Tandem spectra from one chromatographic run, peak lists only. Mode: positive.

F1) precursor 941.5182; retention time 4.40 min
strong (>30%): 292.1230 421.1635 941.5191
medium (5-30%): 136.0723 169.1297 181.0930 183.1452 197.1242 211.1395 231.1651 258.1028 275.0964 293.1257 310.2062 324.2222 422.1665 441.2985 442.3015 615.8588 616.3591 617.2804 672.3992 730.3628 730.9388 731.3661 731.4396 731.9399 787.3832 795.4583 795.9598 825.9371 826.4390 826.9404 882.4769 882.9800 883.4805

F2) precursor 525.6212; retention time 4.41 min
strong (>30%): 187.1397 229.1496
medium (5-30%): 70.0635 86.0955 110.0693 120.0785 142.1159 143.1135 183.1461 188.1437 189.0863 215.0982 215.1345 217.0779 223.1495 230.1490 244.0905 251.1432 316.1422 343.1561 445.1831 494.2238
weak (<5%): 101.0699 111.0727 187.1067 197.1246 261.1269 295.1365 312.1510 344.1324 344.1704 357.1614 360.2539 365.1860 431.2017 448.2282

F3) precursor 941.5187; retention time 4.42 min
strong (>30%): 136.0724 292.1232 421.1636 941.5188
medium (5-30%): 169.1297 181.0932 183.1448 197.1241 211.1395 231.1654 258.1028 275.0969 293.1263 310.2061 324.2217 422.1663 441.2985 559.3185 615.8591 616.3611 617.2807 672.3997 730.3627 730.9382 731.3665 731.4396 731.9413 769.3968 787.3829 795.4577 825.9374 826.4388 826.9402 882.4791 882.9803 883.4811

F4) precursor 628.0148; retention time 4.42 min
strong (>30%): 136.0723 181.0929 231.1654 292.1230 421.1632
medium (5-30%): 70.0640 86.0949 118.0835 137.0748 155.0776 169.1295 182.0967 183.1454 197.1237 209.0876 211.1399 232.1683 258.0723 258.1032 264.1281 275.0969 280.1601 293.1263 310.2070 326.1652 393.2183 404.1382 422.1660 510.7942 511.2943 518.2144 559.3188 598.8124 615.8610 617.2794 626.3661

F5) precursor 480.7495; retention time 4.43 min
strong (>30%): 136.0725
medium (5-30%): 70.0634 91.0525 119.0467 127.0838 137.0751 147.0392 155.0778 169.1283 181.0922 227.0975 258.1024 275.0971 292.1233 293.1233 352.6547 409.1978 421.1645 436.7075 457.7223
weak (<5%): 86.0940 167.0778 195.0725 202.0829 240.0934 264.1251 338.1277 424.1806 445.2228 458.2219 458.7288 468.7392

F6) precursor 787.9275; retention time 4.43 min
strong (>30%): 187.1400 229.1495
medium (5-30%): 110.0689 188.1431 215.1339 230.1521 251.1451 431.2035
weak (<5%): 70.0637 136.0733 183.1444 211.1396 216.1348 217.0772 316.1407 316.1808 342.2322 365.1848 413.1968 432.2096 439.2840 461.2767 478.2682 494.2261 502.2745 530.2742 593.2977 607.3062 608.3077 672.3113 674.3535 680.8619 689.4186 706.3739 781.3711 787.9255

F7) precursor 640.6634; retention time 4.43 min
strong (>30%): 136.0723
medium (5-30%): 119.0455 137.0767 147.0408 169.1289 181.0936 230.1097 275.0969 292.1223
weak (<5%): 70.0636 86.0952 91.0525 182.0953 197.1247 199.1029 202.0809 421.1614 580.2993 595.3084 595.8144 629.3182

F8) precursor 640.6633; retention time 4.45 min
strong (>30%): 136.0725
medium (5-30%): 137.0768 147.0433 169.1290 181.0941 292.1222
weak (<5%): 70.0656 86.0940 119.0472 120.0787 129.1003 182.0939 183.1432 230.1093 258.0677 258.1019 264.1269 275.0973 293.1249 358.1806 421.1695 507.2599 595.8091 612.8367 620.8290 627.3043

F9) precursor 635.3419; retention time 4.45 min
strong (>30%): 136.0724 181.0921
medium (5-30%): 86.0943 120.0762 137.0751 147.0421 169.1307 202.0828 231.1664 258.0721 275.0963 292.1242 293.1300 371.2485 372.2581 421.1643 443.1788 444.1834 557.6204
weak (<5%): 166.0845 200.1388 537.8004

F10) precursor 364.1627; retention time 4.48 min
strong (>30%): 120.0783 326.1371
medium (5-30%): 103.0526 121.0808 222.0944 317.1329 340.1374 349.1412
weak (<5%): 131.0481 171.0740 228.0995 230.0922 255.0995 273.0829 275.1223 277.1069 285.1214 323.1311 327.1443 335.1480 341.1422 344.1211 354.1270 358.1501

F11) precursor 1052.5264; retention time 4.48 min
strong (>30%): 326.1646 491.2409 735.3578 736.3611 1052.5254
medium (5-30%): 120.0783 217.1291 219.1449 227.0978 245.1230 247.1396 265.1502 316.1585 318.1758 327.1671 415.2253 471.2156 473.2299 492.2440 534.2989 562.2919 563.2954 570.2818 571.2847 638.3047 737.3628 788.3868 806.3937 807.3947 887.4484 888.4522
weak (<5%): 296.1528 472.2158 493.2454 542.2894 641.3151

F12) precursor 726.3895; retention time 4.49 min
strong (>30%): 169.1301 197.1239 199.1031 227.0973 296.1907 326.1642 342.1747 455.2538 475.2122 583.3120
medium (5-30%): 101.0683 120.0786 150.0549 217.1279 228.1008 245.1216 249.1196 295.1815 295.6863 297.1946 298.1720 327.1668 358.2077 367.2597 393.2423 395.2570 396.2592 425.2583 425.7596 427.2615 456.2620 472.2872 476.2144 492.3077 584.3179 585.2603

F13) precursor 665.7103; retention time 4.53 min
strong (>30%): 86.0948 136.0728 169.1322 231.1658 249.1559 258.1029 277.1490 405.2055 534.2499
medium (5-30%): 70.0650 84.0427 101.0688 118.0824 120.0781 181.0934 183.1461 197.1264 211.1397 213.0819 230.1077 240.0942 241.0790 250.1576 280.1623 292.1250 355.2607 388.7398 406.2087 421.1693 437.1955 506.2565 511.2933 535.2485 559.3178 615.8615 655.3595

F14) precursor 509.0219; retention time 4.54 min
strong (>30%): 355.2577 413.2592
medium (5-30%): 356.2607 373.2672 374.2684 414.2636 431.2683
weak (<5%): 136.0713 145.0971 147.1127 159.1125 199.1444 213.1603 227.1731 241.1930 245.1496 247.1661 259.1632 261.1769 313.2127 337.2472 338.2515 357.2660 415.2625 432.2758

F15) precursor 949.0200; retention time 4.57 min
strong (>30%): 231.1657 279.1282 307.1230 436.1629 441.2985 730.9420 949.0185
medium (5-30%): 116.0690 136.0723 169.1301 183.1448 197.1254 211.1416 273.1041 280.1320 280.1606 308.1266 310.2091 324.2235 437.1687 533.2152 559.3198 615.8611 616.3611 632.2807 672.4004 728.8790 731.4449 731.9388 745.3635 776.8969 802.3831 833.4384 833.9360 889.9827 890.4852

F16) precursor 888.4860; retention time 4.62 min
strong (>30%): 173.1246 229.1497 302.1650
medium (5-30%): 187.1400 201.1187 215.1335 230.1513 251.1462 284.1541 285.1557 303.1681 387.2542 397.2350 439.2850 498.2780 516.2957 708.3178 888.4874
weak (<5%): 70.0651 110.0700 136.0723 159.0860 256.1587 258.1440 316.1822 342.2355 461.2756 494.2233 631.3137 689.4185 774.4195 787.9384 809.3612 821.3950 822.4011 878.9731

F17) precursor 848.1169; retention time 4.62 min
strong (>30%): 183.1459 187.1396 211.1388 215.1346 229.1508 342.2326 844.9697
medium (5-30%): 86.0941 110.0686 120.0777 136.0726 169.1327 188.1431 197.1240 216.1365 227.0944 235.1399 245.1816 296.1931 316.1806 340.1565 342.1699 343.2313 431.2036 453.2384 455.2548 512.2607 530.2739 552.3647 583.3108 584.3159 601.3152 779.4230 844.4675 845.4670 845.9822

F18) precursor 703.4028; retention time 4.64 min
strong (>30%): 86.0946 136.0722 181.0930 199.1759 227.1703 231.1654 292.1230 421.1638 647.3275
medium (5-30%): 70.0640 118.0834 137.0754 169.1293 183.1450 197.1237 200.1790 211.1394 228.1730 230.1081 249.1542 258.1031 275.0956 293.1258 310.2065 390.2297 404.1378 405.2064 407.2565 422.1656 510.7938 518.2884 534.2451 619.3324 648.3304 654.3596 683.3846

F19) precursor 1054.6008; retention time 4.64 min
strong (>30%): 647.3278 1054.6010
medium (5-30%): 136.0724 181.0933 199.1761 211.1393 227.1705 231.1653 258.1030 292.1233 324.2214 390.2311 405.2051 407.2578 421.1632 422.1656 441.2986 442.3014 518.2882 519.2874 534.2448 619.3329 648.3301 730.9384 731.4400 843.4462 898.5353 939.0203 939.5211 940.0218 941.0191 956.5280 957.5302 995.5609 996.0622 996.5631

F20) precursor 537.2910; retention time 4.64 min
strong (>30%): 86.0945 136.0722 181.0929 199.1762
medium (5-30%): 70.0636 102.0524 119.0457 137.0763 147.0404 169.1301 195.0759 197.1217 200.1781 227.1701 230.1095 249.1535 258.1021 292.1220 293.1257 358.1885 390.2295 457.7216 514.2604 514.7663 515.7650 518.2805 522.7769
weak (<5%): 421.1631

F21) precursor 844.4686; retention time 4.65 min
strong (>30%): 183.1448 187.1399 211.1393 215.1342 342.2314
medium (5-30%): 86.0944 110.0691 188.1428 212.1421 216.1365 217.0771 245.1803 251.1446 316.1804 343.2356 365.1843 413.1938 431.2049 461.2773 494.2267 502.2794 512.2562 530.2719 552.3660 607.3096 673.8493 674.3521 722.3809 722.8840 779.4219 835.9650 844.4678
weak (<5%): 184.1489 478.2710 665.4430 802.5027

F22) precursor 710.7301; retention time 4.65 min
strong (>30%): 86.0947 136.0724 199.1756 227.1701 231.1645 292.1222
medium (5-30%): 70.0643 137.0759 169.1288 181.0939 183.1469 197.1246 200.1764 211.1396 228.1709 258.1035 275.0981 390.2303 421.1646 518.2880 534.2440 647.3297

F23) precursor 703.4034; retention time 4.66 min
strong (>30%): 86.0948 136.0723 181.0931 199.1761 227.1704 231.1651 258.1030 292.1232 421.1628 647.3279
medium (5-30%): 70.0644 118.0839 137.0755 169.1297 183.1453 197.1246 200.1792 211.1391 228.1736 230.1079 232.1682 249.1541 275.0968 293.1255 310.2059 390.2315 405.2077 407.2579 422.1679 441.2980 510.7925 518.2872 534.2438 648.3306 654.3600 683.3842

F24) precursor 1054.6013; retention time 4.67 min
strong (>30%): 227.1705 292.1235 421.1636 441.2991 647.3279 1054.6011
medium (5-30%): 136.0724 181.0931 199.1762 211.1391 231.1652 258.1026 324.2216 390.2312 405.2048 407.2571 422.1662 442.3010 518.2868 519.2881 534.2454 619.3324 648.3311 730.9385 731.4398 843.4456 939.0194 939.5214 940.0242 941.0168 941.5195 956.5273 957.5286 995.5609 996.0629 996.5641

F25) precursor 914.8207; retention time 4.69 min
strong (>30%): 173.1262 227.0985 296.1904 326.1621 340.1545 453.2358 455.2533 475.2148 583.3123 584.3170 638.3348 653.3497
medium (5-30%): 120.0777 136.0725 197.1234 199.1025 201.1175 217.1315 226.1145 249.1220 298.1676 300.1850 342.1745 425.2423 427.2599 472.2844 476.2181 537.2913 555.3162 635.3434 636.3263 639.3433 654.3542 682.3785 809.3979 834.4512

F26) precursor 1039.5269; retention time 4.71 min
strong (>30%): 120.0776 323.1642 392.1833 410.1960 428.2061 429.2095 640.3547 641.3582
medium (5-30%): 187.1034 187.1390 195.1090 212.1342 217.0792 226.1152 245.1248 278.1406 295.1342 295.1692 296.1545 324.1671 331.1541 367.2286 393.1875 394.1966 395.2195 411.1933 412.2079 491.2504 509.2651 526.2629 542.2513 543.3014 673.3196 787.4232 809.3680 922.4485

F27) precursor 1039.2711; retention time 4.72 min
strong (>30%): 323.1653 392.1861 428.2058 640.3529 641.3555
medium (5-30%): 120.0787 159.1077 187.1032 187.1403 195.1072 212.1361 217.0780 226.1141 278.1440 295.1658 296.1538 313.1465 324.1692 324.2220 331.1538 367.2273 377.2110 394.2007 395.2222 410.1965 429.2088 491.2530 492.2540 509.2592 526.2610 542.2542 543.3037 642.3555 673.3188 922.4447 942.8076

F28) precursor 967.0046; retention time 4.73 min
strong (>30%): 227.0979 326.1646 455.2565 475.2128 583.3118 584.3152 638.3392
medium (5-30%): 136.0723 150.0539 169.1292 197.1233 199.1034 217.1295 235.1383 245.1247 249.1215 263.1322 296.1908 308.1898 340.1540 342.1740 395.2544 409.2358 427.2642 472.2806 476.2169 537.2910 620.3267 639.3434 700.8482 756.8867 809.4031 887.9526 888.4543 908.4701 933.5186

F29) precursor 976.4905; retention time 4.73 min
strong (>30%): 136.0726 217.1290 227.0990 235.1389 245.1246 263.1347 340.1530 360.1832 475.2150 700.3435 709.6859 710.0203
medium (5-30%): 120.0779 218.1323 226.1122 236.1399 326.1649 425.2425 453.2360 507.2497 540.2562 578.2852 583.3140 635.3320 638.3354 700.8465 710.3513 756.8875 757.3907 816.4200 860.7660 887.9513 888.4514 910.7056 910.9573 911.2042

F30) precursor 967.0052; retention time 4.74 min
strong (>30%): 227.0976 235.1393 326.1633 455.2557 475.2138 583.3116 638.3383
medium (5-30%): 136.0719 169.1305 197.1235 199.1042 217.1288 245.1237 249.1214 263.1345 296.1908 340.1568 342.1748 360.1852 391.2254 409.2341 427.2619 453.2377 472.2848 476.2150 537.2919 555.3183 584.3125 620.3281 756.8878 757.3873 809.4008 887.9529 888.4525 908.4718 933.5255

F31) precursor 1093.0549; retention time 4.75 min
strong (>30%): 323.1653 392.1852 410.1947 491.2520 640.3539 641.3563
medium (5-30%): 120.0774 159.1083 187.1044 187.1407 195.1077 212.1360 215.1345 226.1125 231.1656 295.1343 295.1714 296.1541 313.1441 324.1684 367.2284 382.2008 393.1881 394.1982 395.2209 411.1994 431.2044 481.2666 492.2544 509.2619 526.2587 542.2556 543.3030 642.3578 673.3247 787.4199

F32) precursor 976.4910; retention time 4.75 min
strong (>30%): 136.0732 217.1292 235.1389 245.1240 263.1340 340.1540 453.2377 475.2125 700.8519 710.0194
medium (5-30%): 101.0694 120.0779 197.1239 218.1320 226.1149 227.0977 236.1420 264.1367 308.1932 326.1642 341.1575 360.1866 537.2939 578.2892 635.3356 638.3382 700.3462 701.3415 709.6899 710.3607 756.8881 757.3926 831.4092 860.7582 888.4487 910.9631

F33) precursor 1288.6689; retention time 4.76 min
strong (>30%): 227.0976 326.1647 475.2131 583.3130
medium (5-30%): 199.1033 249.1216 296.1900 298.1700 327.1693 342.1755 455.2563 472.2837 476.2169 477.2129 555.3192 584.3165 603.2697 638.3376 682.3782 887.9534 888.4525 888.9531 1032.5928 1033.5956 1057.5197 1058.5245 1059.5225
weak (<5%): 228.1020 395.2575 456.2620 537.2925 639.3403 809.4042 908.4699 933.5247 1207.1177

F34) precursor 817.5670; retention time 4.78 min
strong (>30%): 355.2563 373.2664
medium (5-30%): 337.2457 356.2594 374.2700
weak (<5%): 159.1129 161.1290 313.2106 319.2357 338.2494 343.2565 357.2625 375.2732 391.2764

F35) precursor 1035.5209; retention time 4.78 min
strong (>30%): 355.2561 373.2659 392.1863 431.2683 632.3996 632.9028 640.3533
medium (5-30%): 120.0776 187.1055 212.1345 226.1141 231.1636 278.1421 295.1351 296.1539 313.1446 323.1649 337.2466 356.2585 374.2700 391.2769 393.1868 395.2212 410.1953 432.2715 491.2491 492.2565 509.2603 526.2603 543.3044 633.4062 641.3579 645.3326 673.3257 836.5356 922.4417

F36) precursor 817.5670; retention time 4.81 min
strong (>30%): 355.2562 373.2660
medium (5-30%): 159.1127 337.2449 356.2590 374.2699
weak (<5%): 161.1284 173.1277 193.1176 313.2106 319.2366 338.2486 343.2583 357.2624 391.2791

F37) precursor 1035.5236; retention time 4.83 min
strong (>30%): 323.1648 392.1855 410.1953 491.2525 640.3542 641.3566
medium (5-30%): 120.0783 159.1093 187.1038 212.1351 226.1130 231.1659 278.1449 295.1331 295.1707 296.1536 313.1454 324.1688 367.2279 382.2021 393.1874 395.2201 411.1981 481.2678 492.2548 509.2614 526.2605 543.3031 642.3607 673.3244 809.3639 922.4495 923.4485 942.4747 942.8073 943.1435

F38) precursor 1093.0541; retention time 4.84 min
strong (>30%): 187.1398 323.1647 392.1854 410.1950 491.2521 640.3546 641.3569
medium (5-30%): 120.0782 159.1094 187.1026 212.1358 215.1331 226.1133 278.1426 295.1340 295.1706 296.1550 313.1440 324.1684 367.2247 382.2008 393.1870 394.1996 395.2215 411.1968 431.2064 463.2577 492.2556 509.2624 526.2617 527.2673 543.3016 642.3598 673.3243 1014.5186 1014.8493

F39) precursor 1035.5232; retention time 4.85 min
strong (>30%): 120.0780 323.1642 392.1850 410.1956 491.2519 640.3540 641.3576
medium (5-30%): 159.1091 187.1037 187.1393 212.1346 226.1145 231.1643 278.1449 295.1355 295.1705 296.1555 313.1436 324.1665 367.2271 377.2097 382.2007 393.1873 395.2225 411.1966 492.2561 509.2632 526.2571 543.3019 672.3092 673.3210 809.3647 922.4470 942.4709 942.8053 943.1372

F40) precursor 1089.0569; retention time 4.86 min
strong (>30%): 323.1656 392.1854 640.3542 641.3570
medium (5-30%): 120.0781 159.1088 187.1034 187.1399 212.1346 215.1347 226.1131 231.1647 278.1437 295.1344 295.1694 296.1541 313.1432 382.2006 393.1863 394.1985 395.2197 410.1953 411.1982 463.2581 481.2698 491.2525 492.2530 509.2624 526.2619 527.2624 543.3054 642.3606 673.3243 787.4198 1014.1819 1014.5181

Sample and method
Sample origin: Mus musculus
MS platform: impact
Study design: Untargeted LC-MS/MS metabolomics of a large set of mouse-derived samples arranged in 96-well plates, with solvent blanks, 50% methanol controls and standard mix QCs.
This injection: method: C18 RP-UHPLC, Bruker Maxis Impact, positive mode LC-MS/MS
